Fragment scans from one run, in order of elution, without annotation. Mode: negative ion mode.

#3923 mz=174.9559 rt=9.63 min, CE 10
# 50-100%
130.967 101.013

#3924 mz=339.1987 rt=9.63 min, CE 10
# 50-100%
339.199
# 10-50%
332.211 275.011 183.014 102.938
# 0-10%
337.228

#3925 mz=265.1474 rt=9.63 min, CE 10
# 50-100%
180.899 176.067

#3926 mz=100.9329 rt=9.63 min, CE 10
# 50-100%
100.935
# 10-50%
51.779

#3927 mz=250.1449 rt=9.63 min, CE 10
# 50-100%
250.146
# 0-10%
236.129 235.116 234.116 220.097 205.123 86.954

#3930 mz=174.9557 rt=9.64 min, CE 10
# 50-100%
146.960 130.965

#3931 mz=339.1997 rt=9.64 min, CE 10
# 50-100%
339.199
# 10-50%
280.829 262.830 241.762 208.869 206.893 206.874 183.012 146.924
# 0-10%
183.027

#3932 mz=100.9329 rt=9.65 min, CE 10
# 50-100%
100.933 58.105

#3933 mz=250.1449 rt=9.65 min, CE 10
# 50-100%
250.146
# 0-10%
186.885 175.177

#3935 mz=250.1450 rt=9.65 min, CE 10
# 50-100%
250.145
# 10-50%
217.065
# 0-10%
235.116 222.886 215.156 205.872 205.211 196.029 192.118 87.944 87.109 83.060 80.994 66.967 53.959

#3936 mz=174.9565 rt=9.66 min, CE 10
# 50-100%
60.621

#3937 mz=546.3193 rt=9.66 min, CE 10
# 50-100%
546.323 349.281 349.269
# 10-50%
531.350 392.219 350.397 350.283 312.750 238.956
# 0-10%
346.965 135.956

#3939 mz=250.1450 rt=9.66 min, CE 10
# 50-100%
250.143
# 0-10%
234.115 179.857 74.049

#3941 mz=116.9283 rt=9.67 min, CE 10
# 50-100%
116.927 95.855
# 10-50%
104.886 99.927 99.923 98.990 98.957 90.872 89.046 81.893 63.894 58.024

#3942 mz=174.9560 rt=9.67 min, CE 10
# 50-100%
174.957 174.890 174.859

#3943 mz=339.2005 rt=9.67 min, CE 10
# 50-100%
339.202 183.013 148.921
# 10-50%
296.983 190.889 184.015 119.057
# 0-10%
199.849

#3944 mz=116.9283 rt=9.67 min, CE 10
# 50-100%
116.929 99.925
# 10-50%
99.929 83.730

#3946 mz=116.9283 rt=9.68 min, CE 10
# 50-100%
113.954 100.926 89.014 55.998
# 10-50%
116.927 108.876 99.923 99.093 75.051

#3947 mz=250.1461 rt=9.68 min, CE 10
# 50-100%
250.145 234.114
# 10-50%
196.055 112.984

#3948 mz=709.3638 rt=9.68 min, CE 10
# 50-100%
709.364 664.364 663.352 579.307 425.166
# 10-50%
694.742 668.403 665.358 663.366 587.773 580.308 579.296 461.811 425.179 424.832 409.156 399.804 391.245 185.046 171.138 131.032

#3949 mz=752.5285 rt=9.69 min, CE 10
# 50-100%
706.527
# 10-50%
752.530 708.524 707.552 707.518 706.554 178.070
# 0-10%
732.638 729.797 712.553 673.071 496.417 495.416 484.423 483.412 434.829 393.756 387.478 324.926 178.064

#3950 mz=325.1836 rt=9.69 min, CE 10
# 50-100%
269.148
# 10-50%
184.613

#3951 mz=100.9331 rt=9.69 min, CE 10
# 50-100%
100.930 85.299

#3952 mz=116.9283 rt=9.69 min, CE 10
# 50-100%
116.927 99.928

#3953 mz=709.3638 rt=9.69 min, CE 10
# 50-100%
709.364 663.356 425.163
# 10-50%
664.358 663.372 579.293 521.271 509.221 459.868 426.166 411.147 342.114 333.188 323.093 101.058

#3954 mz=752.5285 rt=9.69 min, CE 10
# 50-100%
752.529 707.528
# 10-50%
708.524 707.540 706.576 706.543 706.521 645.235
# 0-10%
708.547 706.510 575.173 409.696 367.263

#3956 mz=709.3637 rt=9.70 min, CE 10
# 50-100%
709.364 556.079 409.690 293.897 121.949
# 10-50%
664.391 663.410 649.774 637.595 579.301 525.383 461.098 442.756 373.309 311.716 259.796 234.228 221.865 182.971 154.042 140.030 138.109

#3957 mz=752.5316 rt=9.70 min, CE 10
# 50-100%
706.522
# 10-50%
752.526 707.546 707.534 670.363 292.255 129.038 62.984
# 0-10%
628.717 178.069

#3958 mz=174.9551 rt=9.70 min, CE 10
# 50-100%
115.283 109.458
# 10-50%
59.104

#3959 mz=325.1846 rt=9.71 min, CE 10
# 50-100%
325.186
# 10-50%
286.838 197.097

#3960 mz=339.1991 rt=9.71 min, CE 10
# 50-100%
339.202 183.011
# 10-50%
248.835 206.896 203.938
# 0-10%
282.078 279.266

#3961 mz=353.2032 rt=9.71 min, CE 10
# 50-100%
237.910
# 10-50%
254.998 159.895

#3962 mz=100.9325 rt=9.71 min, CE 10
# 50-100%
99.639

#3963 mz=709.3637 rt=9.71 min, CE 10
# 50-100%
666.685 663.360 509.233 293.208 101.059
# 10-50%
665.373 664.794 664.369 579.293 510.221 426.173 171.148

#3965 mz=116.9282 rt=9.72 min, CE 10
# 50-100%
108.057 90.070 72.990 64.886
# 10-50%
116.927 99.015 81.950 78.975 68.927

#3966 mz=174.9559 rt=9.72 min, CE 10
# 50-100%
99.925 55.742

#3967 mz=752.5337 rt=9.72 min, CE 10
# 50-100%
752.535
# 10-50%
729.240 707.559 707.536 706.551 706.533 706.518 664.149 637.171 469.178 293.251 219.939
# 0-10%
724.946 707.779 707.503 707.406 698.814 686.860 303.047 196.149

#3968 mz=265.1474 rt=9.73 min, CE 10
# 50-100%
265.145 247.967 199.172
# 10-50%
154.892

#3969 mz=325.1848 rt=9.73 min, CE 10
# 50-100%
325.183
# 10-50%
309.239 268.112 266.270 265.250 185.005 183.017 183.010 158.088 121.137 102.933

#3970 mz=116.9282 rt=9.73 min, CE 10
# 50-100%
116.928
# 10-50%
99.927

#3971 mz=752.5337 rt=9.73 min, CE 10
# 50-100%
706.527 178.075
# 10-50%
708.597 707.564 707.539 706.514 515.704 490.902 487.795 487.755 187.178 142.051

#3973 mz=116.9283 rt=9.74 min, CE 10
# 50-100%
116.928
# 10-50%
96.951 79.958 77.942 71.021 59.051 57.959

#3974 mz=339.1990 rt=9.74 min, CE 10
# 50-100%
339.198 183.012
# 10-50%
270.901 237.967

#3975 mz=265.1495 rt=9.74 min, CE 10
# 50-100%
221.858 218.038 133.002

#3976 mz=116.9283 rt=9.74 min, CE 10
# 50-100%
116.928
# 10-50%
99.930
# 0-10%
84.174

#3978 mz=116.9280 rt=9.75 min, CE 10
# 50-100%
116.930 99.927 71.079 65.905 52.941
# 10-50%
113.981 90.950 86.031 85.055 80.998 77.942 77.043 52.911

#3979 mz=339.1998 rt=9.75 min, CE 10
# 50-100%
339.198
# 10-50%
246.015 231.932 227.852 183.009 104.909

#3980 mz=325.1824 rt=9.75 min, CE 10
# 50-100%
325.182 259.200 183.011
# 10-50%
150.939 148.937 118.926 60.921

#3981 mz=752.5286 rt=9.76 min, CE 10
# 50-100%
752.533 706.526
# 10-50%
752.521 714.833 707.525 707.506 706.759 557.755 528.780 427.249 260.832 165.167 134.114 128.036

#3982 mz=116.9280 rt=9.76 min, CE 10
# 50-100%
116.927 99.923
# 10-50%
108.120

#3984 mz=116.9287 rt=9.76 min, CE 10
# 50-100%
116.928
# 10-50%
111.010 99.930 99.926 96.884 90.923 81.920 75.085

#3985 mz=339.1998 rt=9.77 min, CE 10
# 50-100%
339.198
# 10-50%
336.848 183.024 183.013
# 0-10%
120.053 102.949

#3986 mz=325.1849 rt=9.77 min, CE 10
# 50-100%
325.183
# 10-50%
281.207 225.059 212.127

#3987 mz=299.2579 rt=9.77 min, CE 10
# 50-100%
240.806 177.034
# 10-50%
156.060 154.989

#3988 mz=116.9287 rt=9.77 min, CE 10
# 50-100%
116.926

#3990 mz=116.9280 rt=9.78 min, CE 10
# 50-100%
116.931 113.880 106.052 102.875 99.927 77.910 74.949 73.986 73.924 60.927
# 10-50%
101.924

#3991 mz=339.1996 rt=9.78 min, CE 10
# 50-100%
253.094 251.866 183.009 144.905 104.930
# 10-50%
184.015 159.893

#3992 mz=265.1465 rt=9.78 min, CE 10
# 50-100%
265.149

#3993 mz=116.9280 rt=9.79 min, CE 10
# 50-100%
116.930
# 10-50%
100.926

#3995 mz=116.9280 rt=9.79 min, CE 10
# 50-100%
116.928 63.032
# 10-50%
104.947 99.925 65.990 64.923

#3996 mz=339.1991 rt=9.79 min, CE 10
# 50-100%
339.197 320.867
# 10-50%
200.816 197.030 184.015 183.014 131.889 129.933 120.057
# 0-10%
294.039

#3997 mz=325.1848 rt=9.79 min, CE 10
# 50-100%
325.182
# 10-50%
284.766 283.107 208.094 184.858 183.014 147.938
# 0-10%
146.938 87.868

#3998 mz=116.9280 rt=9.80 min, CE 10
# 50-100%
116.928 99.928
# 10-50%
100.927 99.932

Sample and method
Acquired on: Waters SYNAPT G2-S
